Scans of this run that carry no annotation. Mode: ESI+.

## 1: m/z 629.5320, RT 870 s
peak_mz, relative abundance
148.0019, 75
154.0921, 63
275.1919, 66
279.2563, 63
305.1874, 110
361.2123, 78
416.2634, 72
420.9225, 66
501.4441, 78
629.5321, 1000

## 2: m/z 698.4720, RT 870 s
peak_mz, relative abundance
178.1358, 1000
242.8741, 273
292.2254, 557
481.2697, 227
549.6447, 239
572.2372, 557
597.9210, 443
608.8851, 307
684.6420, 466

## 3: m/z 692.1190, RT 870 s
peak_mz, relative abundance
117.0945, 85
139.0758, 104
350.3405, 89
413.8656, 95
449.2958, 95
455.9237, 146
478.3344, 76
586.0507, 104
603.4424, 133
692.1223, 1000

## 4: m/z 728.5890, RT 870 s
peak_mz, relative abundance
84.0912, 339
109.1064, 323
164.0153, 1000
271.0981, 307
375.3161, 629
557.5359, 516
640.6182, 339
641.6282, 468
706.4695, 468
724.9869, 484

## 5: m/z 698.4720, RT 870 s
peak_mz, relative abundance
190.9801, 35
261.0481, 49
277.1912, 92
518.3387, 35
546.3115, 89
571.6885, 62
583.4869, 95
660.5430, 35
681.6275, 38
698.4800, 1000

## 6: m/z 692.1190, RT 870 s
peak_mz, relative abundance
169.0422, 44
436.2763, 99
566.9555, 49
572.5356, 53
632.6107, 59
646.5121, 86
651.9316, 61
679.6830, 76
680.4793, 44
692.1252, 1000

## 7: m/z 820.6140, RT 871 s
peak_mz, relative abundance
324.1246, 413
351.2486, 1000
475.2904, 513
575.4452, 425
621.4037, 400
633.4332, 381
663.4738, 525
664.4440, 600
675.4891, 475
776.5643, 563

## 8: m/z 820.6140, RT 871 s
peak_mz, relative abundance
368.3390, 203
430.1750, 72
437.2288, 122
461.3616, 115
619.4089, 131
677.4877, 89
757.5722, 96
775.5656, 72
776.5606, 75
820.6234, 1000

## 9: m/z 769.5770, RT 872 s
peak_mz, relative abundance
155.1067, 72
281.0812, 80
291.1604, 75
438.7879, 77
679.4603, 75
685.4211, 69
740.4949, 72
751.7820, 97
754.4814, 80
769.5851, 1000

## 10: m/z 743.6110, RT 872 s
peak_mz, relative abundance
237.9443, 176
248.1684, 108
311.0093, 113
494.1348, 122
500.4589, 132
613.4267, 127
615.5181, 127
631.3489, 161
681.6083, 122
743.6049, 1000

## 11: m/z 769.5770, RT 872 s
peak_mz, relative abundance
249.0290, 52
317.8275, 56
568.2741, 54
590.0475, 63
641.0926, 61
684.6199, 56
730.0117, 52
731.5582, 113
746.1206, 88
769.5778, 1000

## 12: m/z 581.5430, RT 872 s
peak_mz, relative abundance
239.2408, 237
254.0827, 214
282.2754, 1000
310.3145, 336
325.3193, 557
327.2969, 191
343.3323, 183
343.3479, 412
537.1876, 260
541.4461, 481

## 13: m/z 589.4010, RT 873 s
peak_mz, relative abundance
137.0255, 533
159.1013, 300
177.1208, 533
214.1632, 350
278.1753, 350
531.4823, 333
548.4412, 400
549.4175, 1000
553.5324, 467
572.4836, 433

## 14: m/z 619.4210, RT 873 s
peak_mz, relative abundance
201.0813, 576
211.0854, 545
241.1029, 576
291.0603, 606
336.3244, 606
363.1752, 606
410.3437, 1000
602.5606, 545

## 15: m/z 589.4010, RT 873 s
peak_mz, relative abundance
137.1367, 1000
154.9608, 538
273.0826, 692
275.1202, 564
319.2354, 487
433.3965, 538
462.4670, 692
473.4669, 589
491.7929, 487
496.3220, 538

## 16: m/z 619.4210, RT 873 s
peak_mz, relative abundance
222.1397, 375
239.0620, 521
262.2452, 417
488.2599, 563
517.4107, 417
523.3841, 375
555.5662, 1000

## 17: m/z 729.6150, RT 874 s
peak_mz, relative abundance
59.0482, 98
261.7755, 72
450.3096, 58
474.3167, 58
494.6635, 113
662.9981, 61
671.4469, 75
688.9971, 69
689.4213, 84
729.6106, 1000

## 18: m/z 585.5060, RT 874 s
peak_mz, relative abundance
361.7359, 408
415.9380, 428
454.3271, 735
474.3036, 1000
497.3163, 510
517.3688, 408
530.3682, 408
530.3790, 807
545.4727, 428
585.5016, 852

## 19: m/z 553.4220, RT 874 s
peak_mz, relative abundance
314.1130, 774
328.9443, 807
354.3347, 871
401.2816, 613
449.4030, 1000
508.8742, 645

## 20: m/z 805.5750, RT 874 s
peak_mz, relative abundance
266.1899, 383
309.2841, 766
418.3827, 532
545.4803, 426
607.3801, 404
622.5040, 553
643.5551, 1000
721.5001, 511
724.9810, 979
767.0007, 426

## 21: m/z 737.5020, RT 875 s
peak_mz, relative abundance
380.7501, 363
467.2981, 303
481.3661, 591
498.5010, 303
555.8546, 379
565.3347, 318
614.5129, 363
672.4175, 318
686.0528, 1000
702.5034, 424

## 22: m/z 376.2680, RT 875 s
peak_mz, relative abundance
133.0873, 198
213.0883, 231
215.0928, 1000
253.0213, 174
268.0066, 149
293.1821, 182
296.2410, 165

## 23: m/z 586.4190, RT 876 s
peak_mz, relative abundance
141.0717, 53
408.9464, 49
449.2755, 65
474.3140, 1000
475.3087, 53
515.4178, 104
530.3755, 803
531.3805, 369
531.4010, 79
586.4274, 425

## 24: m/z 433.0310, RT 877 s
peak_mz, relative abundance
326.9673, 1000
327.9637, 277
328.9631, 58
342.0147, 90
361.1232, 58
401.0056, 61
415.0319, 245
415.0531, 137
415.0726, 58
416.0422, 110

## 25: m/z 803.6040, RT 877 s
peak_mz, relative abundance
132.9815, 37
283.2638, 64
479.3942, 43
554.6141, 132
633.5311, 75
636.9774, 43
677.2258, 41
714.9872, 41
776.5221, 43
803.5942, 1000

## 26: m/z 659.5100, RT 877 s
peak_mz, relative abundance
104.1044, 408
125.1303, 408
283.2628, 572
343.1661, 388
385.2838, 408
403.3329, 449
487.4029, 367
570.5844, 469
571.5106, 1000
627.4678, 959

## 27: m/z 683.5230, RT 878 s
peak_mz, relative abundance
215.1084, 477
221.0716, 705
251.7251, 750
335.2417, 591
452.0168, 636
502.1589, 568
584.4634, 1000
596.5353, 568
600.0624, 568
643.5696, 591

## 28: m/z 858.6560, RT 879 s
peak_mz, relative abundance
476.3082, 83
614.3797, 163
621.4163, 49
644.8546, 59
728.5031, 51
742.4943, 49
758.5278, 51
799.6313, 49
818.9866, 66
858.6612, 1000

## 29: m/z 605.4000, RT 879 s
peak_mz, relative abundance
57.0409, 1000
95.0868, 892
134.0887, 514
179.1436, 621
259.0898, 621
273.8054, 730
402.9623, 568
437.2195, 541
453.3276, 541
564.9858, 486

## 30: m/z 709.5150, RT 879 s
peak_mz, relative abundance
217.0872, 382
267.2355, 382
309.2805, 356
406.3496, 303
473.4175, 329
609.6486, 553
665.4745, 580
673.5624, 303
681.4528, 316
709.5082, 1000

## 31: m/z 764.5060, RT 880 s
peak_mz, relative abundance
133.0784, 116
517.7024, 121
537.4832, 116
549.3519, 107
592.7233, 141
629.4223, 97
632.9631, 102
650.5298, 112
665.1928, 214
764.5073, 1000

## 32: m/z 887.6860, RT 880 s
peak_mz, relative abundance
99.0866, 59
117.0912, 61
351.2187, 53
366.2013, 44
463.0460, 88
471.3356, 64
632.6097, 46
760.4879, 59
785.3567, 48
887.6814, 1000

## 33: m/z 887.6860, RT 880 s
peak_mz, relative abundance
209.0866, 36
341.0393, 75
351.0458, 49
439.7964, 34
505.3403, 37
599.0636, 39
611.2321, 66
677.9623, 31
846.7656, 37
887.6798, 1000

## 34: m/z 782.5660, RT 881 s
peak_mz, relative abundance
230.0872, 117
283.1038, 117
341.1853, 137
547.8480, 127
599.5546, 193
655.6093, 102
686.3893, 188
736.4342, 198
738.6107, 107
782.5775, 1000

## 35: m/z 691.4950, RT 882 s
peak_mz, relative abundance
109.1006, 333
137.0983, 1000
169.0561, 500
173.1522, 319
338.2384, 347
505.3419, 403
523.4676, 639
533.3989, 514
545.4716, 347
645.4492, 333

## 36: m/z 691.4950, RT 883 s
peak_mz, relative abundance
169.0516, 353
169.0582, 309
310.1428, 397
380.0214, 323
463.3105, 338
547.4633, 397
617.5321, 338
650.8153, 427
655.4862, 1000
664.4415, 353

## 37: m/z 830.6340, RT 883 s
peak_mz, relative abundance
123.1181, 83
227.1333, 240
286.1393, 110
303.1643, 118
483.3654, 250
484.3725, 126
712.4749, 86
803.5822, 78
808.7874, 78
830.6387, 1000

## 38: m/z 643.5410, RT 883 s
peak_mz, relative abundance
177.1059, 57
265.1738, 65
322.9679, 51
363.2802, 54
430.9626, 97
446.3923, 68
453.4332, 57
459.2706, 135
460.4264, 70
643.5506, 1000

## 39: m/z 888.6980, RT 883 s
peak_mz, relative abundance
151.0709, 174
200.1002, 71
227.1360, 77
341.0226, 71
624.4053, 117
639.0538, 80
664.4250, 160
731.4891, 123
821.5538, 120
888.6878, 1000

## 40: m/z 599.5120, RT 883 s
peak_mz, relative abundance
89.0652, 647
97.1035, 412
133.0844, 623
162.0083, 212
426.2502, 235
516.2565, 212
559.4361, 388
559.5058, 1000
559.5261, 645
559.5425, 212

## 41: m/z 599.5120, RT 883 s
peak_mz, relative abundance
133.0857, 227
133.0921, 244
237.0608, 134
269.0334, 151
285.0524, 267
480.3221, 238
485.2138, 180
508.3371, 302
559.5074, 734
559.5261, 1000

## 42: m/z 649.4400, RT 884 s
peak_mz, relative abundance
109.1063, 826
158.9728, 600
165.0901, 600
301.1030, 750
378.2860, 700
565.0689, 1000
568.9865, 600
577.3669, 625
609.4153, 525
615.5914, 725

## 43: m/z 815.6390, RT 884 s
peak_mz, relative abundance
182.2341, 452
219.1290, 738
463.9954, 524
519.7861, 643
565.2051, 476
572.2022, 571
574.9027, 1000
579.5358, 667
753.5899, 857
813.2604, 500

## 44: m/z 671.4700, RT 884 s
peak_mz, relative abundance
171.1041, 358
219.1216, 418
294.7123, 567
387.2151, 1000
417.7747, 597
428.3147, 373
440.6827, 418
504.3296, 418
644.2681, 328
658.7427, 373

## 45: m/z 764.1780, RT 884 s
peak_mz, relative abundance
132.9879, 70
195.0415, 57
377.9485, 86
447.2842, 64
468.8266, 64
560.5747, 77
565.4619, 64
591.4289, 70
719.4598, 99
764.1846, 1000

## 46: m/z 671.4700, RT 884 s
peak_mz, relative abundance
57.0701, 476
227.1312, 459
348.8895, 361
399.2336, 623
475.3935, 377
538.3199, 1000
635.4532, 443
643.4352, 410
648.4419, 672
653.7892, 394

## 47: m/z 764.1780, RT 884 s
peak_mz, relative abundance
355.0720, 76
514.7712, 70
617.5707, 73
668.6281, 89
683.4071, 73
688.4115, 84
719.5625, 100
727.4531, 84
749.8358, 125
764.1841, 1000

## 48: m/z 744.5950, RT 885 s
peak_mz, relative abundance
178.9451, 215
280.0959, 252
363.1225, 187
372.1911, 215
549.3218, 346
573.4700, 206
603.5004, 187
627.5603, 187
654.5255, 234
744.5919, 1000

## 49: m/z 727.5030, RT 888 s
peak_mz, relative abundance
311.1796, 89
357.2881, 82
455.1822, 71
502.8320, 89
534.6805, 112
568.4744, 104
686.4436, 149
710.5029, 71
713.6500, 101
727.5103, 1000

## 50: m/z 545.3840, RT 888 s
peak_mz, relative abundance
123.0778, 437
217.0455, 484
268.0213, 297
426.2721, 328
438.9795, 1000
474.3105, 297
501.2917, 375
503.4666, 828
530.3403, 375

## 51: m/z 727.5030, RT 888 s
peak_mz, relative abundance
142.1157, 107
147.0635, 116
165.1192, 154
247.1315, 167
440.1329, 94
561.0231, 99
683.4836, 107
685.4391, 274
718.4384, 86
727.4969, 1000

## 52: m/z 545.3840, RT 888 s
peak_mz, relative abundance
73.0266, 146
218.1892, 97
246.9398, 195
265.1085, 103
273.0775, 108
462.1901, 130
545.3872, 1000

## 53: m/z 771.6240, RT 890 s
peak_mz, relative abundance
57.0374, 68
133.0909, 87
563.3912, 73
597.5190, 87
600.5397, 94
727.5345, 66
727.6337, 76
730.4728, 63
735.7381, 134
771.6226, 1000

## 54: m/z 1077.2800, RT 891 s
peak_mz, relative abundance
393.3456, 70
510.3591, 46
681.9823, 66
724.2781, 52
861.1428, 48
874.5345, 50
907.7578, 50
951.6593, 52
1050.6240, 56
1077.2836, 1000

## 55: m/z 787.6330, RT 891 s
peak_mz, relative abundance
173.1686, 625
311.3332, 906
341.2957, 1000
588.3082, 875
643.5046, 750
721.1655, 625
737.5061, 906
744.6116, 656
746.4126, 656
753.7120, 594

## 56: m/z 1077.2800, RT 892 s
peak_mz, relative abundance
360.0720, 692
374.1028, 731
435.0157, 750
445.1309, 500
537.0363, 635
894.9871, 481
904.2334, 462
1042.7153, 577
1058.1359, 635
1062.3572, 1000

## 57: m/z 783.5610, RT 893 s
peak_mz, relative abundance
200.9927, 74
311.2008, 68
318.0380, 106
409.2758, 139
411.0501, 204
494.9734, 59
575.8861, 59
736.1577, 65
762.2222, 127
783.5535, 1000

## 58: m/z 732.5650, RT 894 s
peak_mz, relative abundance
105.0261, 517
175.1674, 483
180.1107, 673
194.1203, 517
300.9258, 379
418.2406, 414
505.3972, 724
514.3913, 396
548.3428, 1000
661.3397, 431

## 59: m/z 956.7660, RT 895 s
peak_mz, relative abundance
303.2291, 53
325.3162, 67
359.1996, 53
395.0194, 53
431.2058, 70
494.0913, 84
593.2738, 53
736.7185, 188
830.6603, 56
956.7701, 1000

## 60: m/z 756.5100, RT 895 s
peak_mz, relative abundance
147.0754, 57
169.1084, 59
175.9593, 66
210.0969, 142
247.1691, 55
377.0562, 61
415.0237, 50
627.5452, 61
713.8882, 74
756.5172, 1000

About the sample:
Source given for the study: cover crops
Preparation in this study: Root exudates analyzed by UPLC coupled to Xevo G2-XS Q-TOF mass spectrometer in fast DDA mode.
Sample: material: root exudate
Data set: CoverCrop RootExudates LCMS/MS DDA
Tags: cover crops
